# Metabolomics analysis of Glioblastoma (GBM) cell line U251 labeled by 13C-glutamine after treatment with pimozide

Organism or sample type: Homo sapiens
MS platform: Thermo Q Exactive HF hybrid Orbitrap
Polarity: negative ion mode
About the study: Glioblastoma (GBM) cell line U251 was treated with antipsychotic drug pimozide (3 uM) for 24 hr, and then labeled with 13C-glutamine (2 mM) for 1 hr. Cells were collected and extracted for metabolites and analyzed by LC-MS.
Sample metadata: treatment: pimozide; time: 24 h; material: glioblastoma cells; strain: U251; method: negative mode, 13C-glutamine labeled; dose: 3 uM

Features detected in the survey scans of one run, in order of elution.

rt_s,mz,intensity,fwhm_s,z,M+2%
243,253.083,3.9e5,3,1,-
243,579.026,2.6e5,45,1,6
245,124.955,2.4e5,1,-,-
245,96.960,4.8e5,2,-,-
246,145.992,1.2e6,13,-,-
246,98.949,4.9e5,1,-,-
246,94.005,1.8e5,2,-,-
247,244.985,3.8e5,3,-,-
247,180.989,2.9e5,3,-,-
247,308.997,3.2e5,7,1,-
247,248.054,1.4e6,17,1,-
247,98.956,3.1e5,2,-,-
248,238.025,4.1e5,15,-,-
248,192.991,1.8e5,5,-,-
249,373.011,1.9e5,7,-,-
249,341.004,2.2e5,7,-,-
249,194.988,1.1e6,2,1,-
249,293.179,5.3e5,2,1,-
249,309.174,2.6e5,2,1,-
249,162.999,2.3e5,2,-,-
249,168.989,5.3e5,2,-,-
249,212.979,3.0e5,2,1,-
250,279.163,2.2e5,2,1,-
250,276.991,3.1e5,5,1,-
250,383.122,3.0e5,11,-,-
250,149.987,3.4e5,1,-,-
250,323.013,2.2e5,7,-,-
251,138.020,1.9e5,2,-,-
251,291.007,3.7e5,8,1,-
251,137.036,3.4e5,8,-,-
251,130.992,1.2e6,2,-,-
251,259.001,5.4e5,7,1,-
251,118.992,1.1e6,2,1,-
252,181.014,2.6e5,1,-,-
252,226.995,6.5e5,5,1,-
252,209.085,4.5e5,2,1,-
253,103.040,3.4e5,4,-,-
253,339.200,2.8e5,2,1,-
253,273.016,2.1e5,7,-,-
253,115.040,2.1e5,5,-,-
253,138.971,2.3e5,2,-,-
253,241.010,3.4e5,5,-,-
254,240.974,3.5e5,2,-,-
254,209.004,3.6e5,5,-,-
254,127.001,6.6e5,12,-,-
254,272.980,2.0e5,2,-,-
254,244.137,1.0e6,5,1,5
254,172.991,8.9e5,2,1,5
254,325.184,6.6e5,4,-,-
254,311.168,4.9e5,2,1,-
254,208.984,2.9e5,2,-,-
255,172.007,7.3e5,2,1,5
255,170.987,2.0e5,9,-,-
255,176.998,6.6e5,2,1,-
255,92.996,2.4e5,9,-,-
255,165.019,2.2e5,11,-,-
256,162.999,2.3e5,2,-,-
257,158.082,3.9e5,2,1,-
257,228.993,9.0e5,3,1,-
257,201.113,3.7e5,2,1,-
257,247.001,2.4e5,5,-,-
257,174.023,9.0e5,3,1,5
257,204.944,2.3e5,22,-,-
257,242.010,1.9e5,3,-,-
258,129.056,2.1e5,5,-,-
260,137.024,6.7e5,5,1,-
261,264.991,2.4e5,3,-,-
262,144.992,5.8e5,10,-,-
263,68.996,7.5e5,11,-,-
263,342.044,1.0e6,21,1,-
263,135.895,6.0e5,13,-,-
263,240.051,2.6e5,19,-,-
263,419.987,2.5e5,6,1,-
263,194.906,2.0e5,8,-,-
263,357.055,2.0e5,7,-,-
264,132.900,2.8e5,13,-,-
264,209.045,1.9e5,2,-,-
264,136.892,1.8e6,13,-,-
264,118.924,8.8e5,12,-,-
264,169.863,2.4e5,10,-,-
264,137.892,2.0e5,13,-,-
265,321.065,1.6e6,20,1,-
265,187.097,1.1e6,2,1,-
266,115.004,2.9e5,7,-,-
268,190.071,5.3e5,9,-,-
268,264.991,3.6e5,3,-,-
269,247.001,1.9e5,5,-,-
269,228.994,1.1e6,5,-,-
270,423.161,3.0e5,8,-,-
270,154.869,2.4e5,15,-,-
271,194.103,1.8e6,8,1,-
271,117.929,4.4e5,25,-,-
271,130.059,2.0e5,10,-,-
271,142.929,2.0e5,12,-,-
271,155.866,1.3e6,16,-,-
271,101.934,6.9e5,13,1,-
271,289.067,3.7e5,19,1,-
271,98.939,3.1e5,12,-,-
271,157.863,2.4e5,15,-,-
271,207.836,2.4e5,12,-,-
271,189.921,2.1e5,12,-,-
271,101.941,2.1e5,12,-,-
271,243.062,6.5e5,20,-,-
271,145.924,4.2e5,12,-,-
271,206.972,1.9e5,15,-,-
271,173.082,5.6e5,2,-,-
272,205.839,2.5e5,12,-,-
273,161.045,1.3e6,7,1,-
274,201.957,4.0e5,3,1,-
275,238.129,2.5e5,3,-,-
276,155.952,9.8e5,5,-,-
276,333.094,2.0e5,5,-,-
276,245.968,4.6e5,5,-,-
276,219.033,3.0e5,5,-,-
276,144.960,2.0e5,5,-,-
276,188.949,9.6e5,5,-,-
276,173.963,4.3e5,5,1,-
276,92.034,2.3e5,6,-,-
276,146.983,4.8e5,5,-,-
276,187.042,1.1e6,4,1,-
276,241.973,9.6e5,5,-,-
276,186.045,3.0e5,3,-,-
276,221.028,2.5e5,5,-,-
276,201.802,1.2e6,13,-,-
276,196.811,2.5e5,11,-,-
277,127.870,4.6e5,7,-,-
277,215.009,3.7e5,309,-,-
278,193.815,6.5e5,12,-,-
278,91.004,8.7e5,292,-,-
278,215.886,7.5e5,7,-,-
278,213.889,1.2e6,7,-,-
278,125.873,7.4e5,7,-,-
278,97.931,4.1e5,9,-,-
278,198.808,2.7e5,13,-,-
278,101.924,2.3e5,9,-,-
278,100.926,8.9e5,9,-,-
279,145.931,2.1e5,10,-,-
280,144.067,1.8e5,8,-,-
280,235.926,4.5e5,20,1,-
280,171.947,1.6e6,5,-,-
280,259.815,7.0e5,8,-,-
280,103.015,3.2e5,143,-,-
280,172.947,1.9e5,5,-,-
281,176.039,6.4e5,3,-,-
281,218.067,5.7e5,6,-,-
281,207.836,2.3e5,4,-,-
281,145.924,3.8e5,4,-,-
281,98.939,2.5e5,5,-,-
281,118.924,6.8e5,3,-,-
282,101.934,5.9e5,4,1,-
282,205.840,2.4e5,4,-,-
282,249.941,2.3e5,9,-,-
282,116.921,2.3e5,4,-,-
283,241.144,2.9e5,2,1,-
283,357.061,4.2e5,1,1,-
283,269.081,1.9e5,1,-,-
283,154.015,7.1e5,1,-,-
283,278.973,1.8e5,1,-,-
284,356.999,7.3e5,2,1,56
284,173.082,4.9e5,2,-,-
284,339.008,4.6e5,2,-,-
284,423.009,2.6e5,1,-,-
284,254.049,2.3e5,1,-,-
284,405.019,2.2e5,1,-,-
284,159.066,1.7e6,2,1,-
284,324.992,4.3e5,2,-,-
284,307.001,4.3e5,2,-,-
284,201.077,4.3e5,1,-,-
284,374.988,4.1e5,2,-,-
284,373.012,3.6e5,1,-,-
284,391.002,3.5e5,1,-,-
284,336.992,3.4e5,2,-,-
284,268.985,3.3e5,1,-,-
284,274.995,3.1e5,2,-,-
284,368.999,3.0e5,2,-,-
284,355.022,2.5e5,1,-,-
284,300.992,2.4e5,2,-,-
284,245.002,2.3e5,1,-,-
284,342.982,2.0e5,1,-,-
284,283.001,2.0e5,1,-,-
284,354.981,2.0e5,1,-,-
284,401.007,2.0e5,1,-,-
284,408.989,2.0e5,1,-,-
284,316.986,2.0e5,2,-,-
284,105.960,9.8e5,1,-,-
284,308.998,7.8e5,1,1,16
284,291.007,7.3e5,1,-,-
284,573.271,6.2e5,1,1,-
284,112.006,5.7e5,1,-,-
284,180.989,5.5e5,1,-,-
284,218.988,5.4e5,1,-,-
284,341.005,5.1e5,1,-,-
284,326.988,4.5e5,1,-,-
284,250.995,3.9e5,1,-,-
284,323.014,3.6e5,1,-,-
284,319.002,3.2e5,2,-,-
284,294.983,3.1e5,1,-,-
284,351.010,3.1e5,1,-,-
284,273.016,3.0e5,1,-,-
284,88.040,2.7e5,2,-,-
